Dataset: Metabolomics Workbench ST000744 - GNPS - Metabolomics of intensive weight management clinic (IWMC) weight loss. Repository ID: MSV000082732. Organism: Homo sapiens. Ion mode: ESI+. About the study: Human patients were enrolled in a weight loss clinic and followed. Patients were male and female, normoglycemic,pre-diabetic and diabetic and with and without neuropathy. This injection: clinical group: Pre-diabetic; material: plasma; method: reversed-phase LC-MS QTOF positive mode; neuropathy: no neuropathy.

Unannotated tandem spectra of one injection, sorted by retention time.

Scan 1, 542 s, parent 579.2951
[301.1420, 999] [579.2963, 194].

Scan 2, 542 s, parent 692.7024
[59.0621, 45] [301.1434, 299] [302.1440, 204] [413.2672, 624] [414.2703, 999] [692.7076, 490].

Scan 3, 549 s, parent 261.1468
[88.1135, 78] [95.0867, 65] [98.9742, 999] [99.9765, 217] [99.9870, 67] [101.0093, 50] [102.9610, 136] [140.0040, 402] [141.0016, 363] [141.0098, 66] [142.0312, 119] [152.0714, 62] [158.9968, 446] [159.0334, 214] [159.9892, 42] [160.0009, 56] [160.0371, 275] [178.0949, 89] [201.0617, 174] [201.0874, 197] [201.1172, 126] [204.1743, 72] [220.0932, 124] [242.9743, 147] [243.0189, 52] [243.2334, 78] [244.1169, 130].

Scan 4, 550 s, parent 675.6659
[360.3529, 259] [640.6290, 999] [658.6411, 42] [675.6669, 111].

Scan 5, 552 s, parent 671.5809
[147.1136, 17] [161.1316, 22] [285.2430, 25] [303.2364, 49] [367.3413, 23] [369.3520, 360] [393.2972, 48] [398.3802, 15] [636.6040, 116] [653.6337, 21] [654.5825, 22] [671.5845, 999].

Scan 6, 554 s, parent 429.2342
[88.1134, 82] [149.0959, 43] [163.1048, 59] [165.0899, 999] [175.1102, 46] [191.1089, 177] [201.1352, 200] [204.1127, 66] [205.1130, 67] [205.1236, 150] [219.1339, 129] [233.1557, 71] [261.1906, 141] [303.2302, 61] [345.2852, 43] [401.3301, 47] [411.3877, 177] [414.2784, 95].

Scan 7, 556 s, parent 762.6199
[184.0735, 57] [463.3777, 99] [465.3963, 188] [491.4119, 78] [547.4716, 70] [573.4885, 72] [601.5241, 116] [680.6202, 999] [702.6113, 52].

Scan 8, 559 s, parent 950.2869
[59.0626, 63] [184.0721, 12] [808.5870, 10] [834.5804, 8] [889.4416, 10] [890.5206, 12] [890.5900, 11] [890.6336, 19] [933.7700, 10] [947.7655, 10] [950.2846, 999].

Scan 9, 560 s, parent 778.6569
[221.0464, 107] [237.0490, 33] [461.2957, 50] [473.3320, 154] [491.3438, 34] [713.5835, 31] [725.6251, 58] [743.6227, 675] [761.6191, 85] [761.6520, 36] [778.6608, 999].

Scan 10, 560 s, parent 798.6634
[149.0228, 36] [167.0323, 14] [184.0712, 28] [261.1484, 12] [279.1623, 15] [391.2859, 228] [408.3152, 9] [501.3956, 79] [525.3964, 99] [527.4166, 13] [575.5038, 233] [575.5531, 9] [680.6131, 15] [739.4590, 10] [798.6539, 999].

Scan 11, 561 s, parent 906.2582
[59.0623, 12] [147.0644, 11] [184.0714, 24] [221.0876, 32] [221.1034, 8] [281.0500, 34] [283.2683, 13] [295.1030, 9] [311.2940, 14] [341.0164, 50] [355.0715, 121] [415.0293, 11] [429.0902, 141] [489.0567, 9] [503.0992, 16] [540.3043, 9] [603.5111, 8] [605.5293, 10] [647.5059, 8] [818.8189, 20] [821.6445, 20] [824.6532, 16] [846.5881, 20] [871.7751, 11] [887.8474, 7] [889.2303, 15] [903.8900, 9] [906.2629, 999].

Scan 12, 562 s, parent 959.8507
[88.1137, 38] [608.3991, 11] [614.4844, 25] [623.5195, 13] [624.5149, 27] [647.5010, 100] [648.5103, 227] [664.4618, 28] [680.6207, 13] [681.6376, 27] [840.4729, 9] [942.7382, 86] [959.8506, 999].

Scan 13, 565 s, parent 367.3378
[88.1126, 999] [89.1158, 359] [322.3105, 42] [367.3397, 210].

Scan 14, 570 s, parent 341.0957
[88.1092, 24] [103.0981, 40] [118.9458, 42] [127.0891, 37] [152.0597, 60] [165.0677, 42] [166.0790, 13] [174.9748, 69] [215.0295, 10] [220.9764, 43] [229.0431, 29] [265.0605, 11] [280.9343, 54] [281.0329, 185] [299.1440, 11] [341.0942, 999].

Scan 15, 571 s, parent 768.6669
[95.0821, 27] [151.0753, 42] [163.1513, 22] [184.0721, 148] [191.1027, 58] [205.1237, 31] [217.1888, 25] [287.1929, 47] [356.3560, 22] [397.3097, 23] [465.3553, 25] [551.4893, 67] [578.5249, 28] [579.5358, 101] [625.5013, 22] [627.5302, 22] [627.5493, 57] [664.7919, 22] [732.7050, 23] [733.6929, 39] [750.7239, 120] [750.7481, 59] [751.5316, 31] [751.6110, 28] [751.6355, 113] [751.6605, 47] [751.6931, 31] [768.6739, 999].

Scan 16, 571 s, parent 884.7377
[573.4869, 379] [575.5057, 592] [611.4674, 24] [867.7001, 226] [884.7390, 999].

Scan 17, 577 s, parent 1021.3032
[59.0608, 20] [184.0767, 11] [821.6819, 36] [822.6661, 8] [871.6889, 8] [897.6956, 16] [914.6481, 8] [921.6856, 11] [961.3979, 11] [986.5913, 9] [991.0629, 6] [1002.8638, 14] [1002.9130, 6] [1003.8441, 46] [1021.3086, 999].

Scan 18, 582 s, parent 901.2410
[59.0636, 12] [102.1302, 9] [591.5321, 8] [595.7642, 19] [596.7719, 173] [597.7744, 72] [597.8095, 43] [599.5092, 8] [601.5153, 14] [601.5475, 9] [602.5161, 14] [611.8690, 14] [612.8890, 147] [613.8910, 21] [613.9192, 16] [620.4726, 14] [635.3199, 14] [865.6047, 7] [884.6939, 37] [884.7838, 12] [884.8322, 9] [897.6863, 24] [897.7335, 10] [901.2291, 999].

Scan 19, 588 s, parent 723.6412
[59.0612, 50] [495.2606, 31] [551.3203, 49] [607.3859, 73] [608.5706, 25] [663.4540, 290] [705.7269, 96] [705.7602, 14] [706.5096, 51] [706.7015, 14] [723.6395, 999].

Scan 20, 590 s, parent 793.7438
[493.4240, 208] [494.4272, 392] [495.4415, 640] [496.4448, 999] [519.4407, 469] [520.4453, 842] [521.4564, 203] [522.4608, 363] [524.4747, 52] [547.4706, 362] [548.4767, 901] [549.4885, 60] [550.4932, 149] [575.5010, 285] [576.5076, 766] [577.5198, 101] [578.5223, 342] [604.5385, 78] [776.6861, 74].

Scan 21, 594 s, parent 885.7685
[59.0628, 132] [587.4949, 9] [588.4978, 7] [589.5093, 7] [600.5025, 8] [602.5240, 5] [868.7284, 21] [882.8755, 7] [882.9384, 10] [885.7604, 999].

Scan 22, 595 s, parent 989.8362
[88.1120, 197] [119.0258, 122] [163.1255, 55] [349.2214, 125] [373.2096, 131] [599.5013, 106] [623.5209, 113] [625.5067, 54] [663.5170, 56] [685.4974, 43] [689.4924, 128] [822.5093, 78] [834.5052, 47] [844.7695, 126] [849.6614, 79] [849.7019, 999] [869.8145, 64] [875.7626, 48] [876.7203, 144] [878.6931, 48] [894.5074, 54] [908.5322, 190] [923.7175, 49] [924.5778, 66] [929.6123, 49] [929.6450, 159] [929.6790, 179] [929.7436, 66].

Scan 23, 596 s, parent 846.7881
[263.2346, 42] [545.4574, 53] [546.4602, 152] [547.4706, 475] [548.4754, 962] [549.4793, 999] [550.4907, 243] [551.4957, 234] [571.4720, 43] [572.4755, 160] [573.4839, 278] [574.4921, 330] [575.4953, 406] [576.5085, 89] [577.5105, 112] [599.5045, 167] [600.5087, 600] [601.5108, 807] [602.5228, 59] [603.5255, 86] [811.7101, 113] [829.7205, 833] [844.0370, 57].

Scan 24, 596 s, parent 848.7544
[546.4678, 7] [547.4647, 24] [548.4751, 47] [549.4767, 109] [550.4803, 112] [551.4863, 74] [552.4974, 25] [553.5030, 8] [572.4752, 5] [573.4813, 11] [574.4857, 26] [575.4972, 40] [576.4969, 40] [577.5011, 38] [578.5083, 5] [579.5153, 7] [600.5070, 13] [601.5118, 44] [602.5117, 69] [603.5153, 55] [604.5300, 6] [605.5195, 6] [813.7048, 9] [831.6991, 17] [831.7260, 72] [848.7537, 999].

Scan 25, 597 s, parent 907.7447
[263.2443, 5] [311.2349, 11] [561.4852, 81] [562.4888, 110] [577.5180, 7] [585.5767, 6] [586.4981, 5] [609.4871, 18] [610.4680, 7] [610.4916, 24] [647.5024, 23] [648.5073, 36] [650.5350, 8] [849.6946, 95] [889.8205, 52] [890.7265, 31] [890.7617, 10] [907.7552, 999].

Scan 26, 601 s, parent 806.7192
[184.0736, 40] [285.2381, 14] [339.2887, 12] [507.4438, 58] [509.4599, 89] [519.4357, 10] [521.4555, 41] [522.5296, 12] [533.4561, 81] [535.4733, 189] [537.4916, 20] [547.4752, 91] [549.4886, 142] [561.4860, 89] [563.5067, 35] [575.4996, 14] [577.5189, 67] [788.7911, 14] [806.7271, 999].

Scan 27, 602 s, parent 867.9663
[88.1137, 148] [550.4869, 131] [551.4979, 175] [551.5128, 79] [562.7820, 141] [563.8053, 746] [564.8068, 999] [565.7954, 66] [565.8207, 190] [566.8197, 66] [571.4880, 76] [575.4990, 174] [577.5129, 127] [578.5264, 134] [579.5352, 367] [580.5356, 148] [580.5618, 134] [587.5001, 68] [594.5096, 82] [599.5153, 205] [601.5059, 84] [601.5272, 68] [603.5346, 69] [611.8749, 446] [612.8795, 304] [612.9136, 110] [851.6926, 206] [853.7341, 130].

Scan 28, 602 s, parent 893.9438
[88.1122, 193] [549.4918, 999] [577.5156, 172] [578.5046, 187] [623.5087, 164] [828.6755, 452] [858.7225, 533] [876.7190, 222] [877.7330, 212].

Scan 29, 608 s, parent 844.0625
[184.0724, 123] [237.2241, 70] [545.4755, 317] [547.4536, 211] [547.4775, 687] [571.4799, 324] [571.5027, 216] [573.4769, 649] [576.5176, 217] [601.5258, 831] [603.5214, 999] [825.7861, 130] [825.8693, 260] [826.8146, 520] [827.6854, 390] [827.7067, 260] [827.7339, 390].

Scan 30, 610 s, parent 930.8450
[74.0973, 31] [88.1128, 9] [102.1281, 140] [575.5115, 16] [601.5226, 26] [603.5417, 16] [623.4897, 7] [625.5097, 13] [625.5336, 8] [626.5331, 6] [648.5082, 7] [648.6331, 15] [649.5167, 10] [650.6478, 11] [895.6381, 8] [905.7577, 9] [912.8443, 11] [912.8789, 14] [913.7235, 12] [913.7775, 7] [913.8704, 7] [922.7757, 7] [922.8249, 7] [927.8344, 6] [930.8407, 999].

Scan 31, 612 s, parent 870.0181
[233.1846, 72] [263.2633, 51] [264.2792, 179] [265.2781, 403] [266.2730, 205] [549.4825, 148] [571.4664, 226] [572.4928, 113] [573.4925, 999] [575.4924, 329] [575.5325, 227] [587.6041, 229] [588.5909, 306] [589.5877, 382] [597.4927, 269] [599.5126, 636] [603.5294, 232] [782.5599, 88] [782.5869, 220] [852.7054, 138] [852.8260, 184] [853.6703, 138] [853.7466, 184] [855.7515, 506].

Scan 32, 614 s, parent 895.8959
[88.1124, 238] [551.5062, 999] [579.5185, 261] [580.5266, 311] [591.8331, 223] [594.8419, 379] [597.4797, 233] [598.4859, 365] [598.5932, 320] [599.5188, 270] [600.5068, 242] [615.6111, 250] [623.4994, 357] [623.5286, 231] [878.7178, 262] [878.8463, 330].

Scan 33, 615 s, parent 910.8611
[203.1791, 46] [262.2532, 92] [269.2264, 56] [287.2380, 85] [327.2902, 54] [337.2758, 43] [563.5075, 107] [577.5251, 51] [589.5212, 999] [591.5397, 112] [611.5046, 145] [612.6080, 154] [613.5199, 267] [623.5049, 285] [625.5183, 93] [630.6199, 91] [637.5229, 62] [651.5327, 41] [828.7160, 43] [892.8516, 977] [893.7585, 392].

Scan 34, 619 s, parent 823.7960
[523.4736, 396] [524.4766, 669] [549.4894, 501] [550.4924, 999] [551.5040, 122] [552.5080, 248] [577.5202, 247] [578.5231, 628].

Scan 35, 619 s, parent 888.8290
[565.5071, 43] [576.5067, 60] [577.5093, 50] [587.5021, 101] [588.5027, 357] [589.5148, 575] [590.5214, 899] [591.5261, 999] [592.5433, 131] [593.5446, 141] [599.5054, 131] [600.5061, 463] [601.5129, 701] [602.5232, 212] [603.5284, 247] [604.5408, 41] [614.5149, 54] [615.5304, 86] [853.7551, 69] [870.8561, 226] [871.7685, 712].

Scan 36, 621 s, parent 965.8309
[59.0623, 45] [880.7464, 282] [905.7466, 16] [907.7581, 13] [921.7377, 17] [948.8228, 13] [965.8336, 999].

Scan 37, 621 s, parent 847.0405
[263.2422, 44] [313.2723, 84] [547.4764, 679] [548.4789, 95] [549.4897, 999] [549.5156, 196] [551.4937, 203] [573.4894, 859] [573.5239, 49] [575.5089, 900] [577.5036, 65] [577.5347, 97] [600.4976, 66] [601.5229, 643] [601.5521, 168] [759.5839, 112] [811.7008, 77] [811.7952, 58] [811.8355, 58] [829.6956, 214] [829.7553, 224].

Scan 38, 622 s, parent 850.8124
[549.4844, 95] [550.4929, 251] [551.4979, 392] [552.5073, 481] [553.5102, 486] [575.5048, 245] [576.5074, 819] [577.5106, 999] [578.5212, 169] [579.5260, 184] [604.5367, 63] [605.5388, 76] [833.7454, 62].

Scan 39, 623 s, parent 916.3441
[610.8735, 134] [611.8787, 796] [612.8855, 783] [613.8918, 430] [614.8961, 62] [916.3400, 999].

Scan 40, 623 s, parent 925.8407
[203.1788, 85] [269.2262, 82] [270.2294, 41] [287.2368, 126] [288.2405, 66] [337.2741, 47] [339.2888, 46] [341.3048, 69] [577.5189, 155] [578.5225, 243] [603.5349, 613] [604.5381, 999] [606.5496, 53] [623.5041, 160] [624.5070, 333] [625.5187, 136] [626.5225, 278] [627.5339, 150] [628.5387, 303] [651.5348, 45] [652.5347, 120] [890.7654, 56] [908.7803, 556] [922.8462, 46].

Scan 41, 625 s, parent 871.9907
[262.2503, 89] [263.2559, 106] [572.4577, 198] [572.5730, 82] [573.4849, 455] [574.4972, 503] [574.6041, 198] [575.5018, 999] [576.5045, 370] [576.6155, 83] [577.4937, 66] [578.5151, 66] [597.4856, 101] [598.4948, 236] [599.4991, 536] [600.4911, 125] [600.5101, 144] [601.4969, 93] [601.5311, 324] [615.5324, 68] [853.7841, 151] [854.7235, 272] [854.7419, 151] [854.8214, 141] [855.7189, 202] [855.7607, 222] [868.6997, 81] [868.7413, 102].

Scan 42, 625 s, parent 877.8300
[575.5011, 127] [576.5068, 454] [577.5120, 918] [578.5184, 999] [579.5255, 754] [580.5299, 583] [601.5192, 85] [602.5223, 443] [603.5270, 912] [604.5298, 814] [605.5445, 79] [606.5436, 66] [842.7585, 47] [860.7711, 291].

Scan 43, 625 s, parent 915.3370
[609.8668, 53] [610.8730, 485] [611.8801, 519] [612.8860, 325] [613.8921, 137] [915.3325, 999].

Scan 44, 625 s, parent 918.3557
[612.8846, 236] [613.8898, 967] [614.8964, 249] [918.3508, 999].

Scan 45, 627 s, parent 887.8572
[262.2536, 45] [264.2683, 95] [265.2739, 52] [547.5327, 78] [565.5242, 125] [566.5238, 123] [574.5054, 46] [575.5031, 61] [587.5014, 387] [588.4996, 734] [588.5247, 302] [589.5204, 875] [590.5257, 999] [591.5355, 230] [600.5015, 112] [601.5214, 643] [602.5198, 771] [603.5480, 149] [603.5952, 75] [604.6086, 46] [605.6071, 112] [614.5410, 67] [615.5428, 42] [631.6202, 140] [852.7514, 65] [869.8485, 493] [870.7601, 301] [870.7920, 94].

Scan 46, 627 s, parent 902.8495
[577.5160, 107] [578.5250, 169] [579.5269, 165] [599.5059, 99] [600.5093, 324] [601.5160, 578] [602.5240, 859] [603.5287, 999] [604.5401, 725] [605.5431, 789] [606.5543, 81] [607.5585, 92] [627.5344, 50] [628.5414, 177] [629.5455, 227] [867.7722, 103] [885.7863, 694] [899.9219, 52].

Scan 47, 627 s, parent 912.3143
[203.1800, 31] [264.2711, 99] [269.2245, 33] [287.2383, 55] [589.5154, 33] [591.5417, 544] [599.5055, 51] [607.8589, 151] [608.8599, 185] [609.8688, 160] [610.8795, 111] [611.8763, 86] [612.8876, 58] [613.5202, 103] [614.6281, 130] [615.5371, 64] [625.5220, 167] [627.5317, 33] [632.6409, 39] [894.8712, 710] [895.7643, 99] [905.7570, 71] [912.3155, 999].

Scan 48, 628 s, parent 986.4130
[88.1139, 151] [89.0782, 17] [89.1131, 10] [102.1288, 134] [103.0826, 42] [103.1332, 43] [104.0715, 54] [116.1419, 43] [590.5073, 60] [599.4965, 17] [602.5242, 34] [603.5328, 34] [868.7744, 10] [926.6844, 43] [969.6970, 18] [986.4213, 999].

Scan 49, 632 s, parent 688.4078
[369.3569, 999] [397.2384, 123] [415.2377, 76] [503.3008, 56] [653.4695, 253] [671.5089, 257].

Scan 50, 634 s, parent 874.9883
[575.5042, 947] [577.5188, 884] [601.5190, 999] [603.5334, 102] [857.7597, 132].

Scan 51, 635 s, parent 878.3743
[576.5073, 80] [577.5182, 560] [578.5216, 999] [579.5248, 585] [580.5375, 72] [581.5418, 45] [603.5351, 306] [604.5381, 760] [605.5415, 463] [861.7841, 56].
